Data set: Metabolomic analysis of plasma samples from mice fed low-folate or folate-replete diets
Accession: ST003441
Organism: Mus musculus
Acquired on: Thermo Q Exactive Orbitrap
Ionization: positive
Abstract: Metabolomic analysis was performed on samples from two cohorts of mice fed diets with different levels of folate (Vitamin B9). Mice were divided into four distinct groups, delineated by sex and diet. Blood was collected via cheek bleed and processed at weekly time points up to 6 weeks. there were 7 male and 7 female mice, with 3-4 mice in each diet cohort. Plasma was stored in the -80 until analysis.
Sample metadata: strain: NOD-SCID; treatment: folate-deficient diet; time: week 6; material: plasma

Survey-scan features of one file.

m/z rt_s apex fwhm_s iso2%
400.341 114 5.5e5 20 -
90.177 114 5.2e5 13 -
104.107 114 4.9e5 25 -
496.047 114 4.8e5 21 -
124.083 114 4.4e5 20 -
403.138 114 4.1e5 17 -
520.028 114 3.4e5 10 -
214.180 114 2.9e5 6 -
496.052 115 5.3e5 9 -
566.323 115 5.1e5 14 -
496.638 115 5.1e5 10 -
479.333 115 4.4e5 6 -
254.211 116 5.6e5 12 -
272.222 116 5.3e5 8 -
254.076 117 5.4e5 17 -
163.133 117 5.1e5 10 -
239.999 119 6.0e5 13 -
87.063 119 5.8e5 8 -
89.729 119 5.8e5 9 -
104.105 119 3.7e5 25 -
90.066 120 6.6e5 12 -
240.192 121 5.0e5 7 -
230.248 121 4.6e5 10 -
101.038 121 4.4e5 10 -
154.078 122 5.5e5 16 -
223.996 123 6.6e5 13 -
153.070 123 5.4e5 14 -
138.010 123 4.4e5 7 -
87.287 123 2.7e5 14 -
129.070 124 7.2e5 19 -
138.995 124 6.9e5 26 -
512.335 124 6.8e5 16 -
208.170 124 6.0e5 6 -
131.107 124 5.5e5 19 -
904.588 124 4.2e5 10 -
248.083 124 4.0e5 9 -
256.099 124 3.4e5 15 -
469.264 126 6.0e5 6 -
200.128 126 6.0e5 5 -
585.270 126 6.0e5 10 -
163.148 126 5.5e5 8 -
167.007 126 4.7e5 20 -
227.078 126 4.2e5 8 -
118.065 126 3.5e5 10 -
323.206 126 3.2e5 7 -
140.992 126 2.8e5 8 -
216.196 127 5.9e5 17 -
420.319 127 4.7e5 355 -
166.014 127 3.1e5 12 -
268.074 128 4.1e5 10 -
87.175 128 4.1e5 13 -
267.116 128 3.7e5 9 -
746.604 128 3.1e5 14 -
156.138 128 2.5e5 8 -
702.561 128 2.4e5 31 -
207.076 129 4.9e5 12 -
223.993 129 4.0e5 10 -
107.070 129 2.2e5 9 -
240.194 129 2.2e5 7 -
380.256 130 7.0e5 7 -
230.175 130 7.0e5 5 -
197.128 130 5.8e5 8 -
224.171 130 5.1e5 6 -
229.100 130 4.5e5 5 -
290.232 130 3.4e5 11 -
224.056 130 3.4e5 18 -
171.138 130 2.3e5 13 -
184.170 131 6.4e5 13 -
192.160 131 6.2e5 5 -
287.233 131 5.7e5 3 -
176.092 131 4.7e5 9 -
231.170 131 4.7e5 6 -
238.064 131 4.5e5 9 -
106.086 131 4.2e5 7 -
270.089 131 3.8e5 13 -
91.971 131 3.1e5 6 -
231.124 131 2.9e5 24 -
794.603 131 2.8e5 9 -
261.112 131 2.7e5 7 -
109.101 131 2.6e5 204 -
74.060 131 2.5e5 16 -
181.097 131 2.4e5 11 -
158.118 131 2.1e5 25 -
142.123 131 1.8e5 11 -
168.065 132 5.5e5 9 -
92.008 132 4.3e5 13 -
787.664 132 4.1e5 41 -
195.113 132 3.5e5 11 -
611.195 132 3.4e5 12 -
200.092 132 3.1e5 9 -
92.007 132 2.7e5 8 -
315.174 132 2.6e5 9 -
534.296 132 2.3e5 6 -
668.291 132 2.1e5 8 -
412.209 134 5.9e5 7 -
310.310 134 3.1e5 13 -
91.971 134 2.7e5 11 -
835.074 135 6.2e5 11 -
181.079 135 5.3e5 11 -
248.170 135 4.8e5 26 -
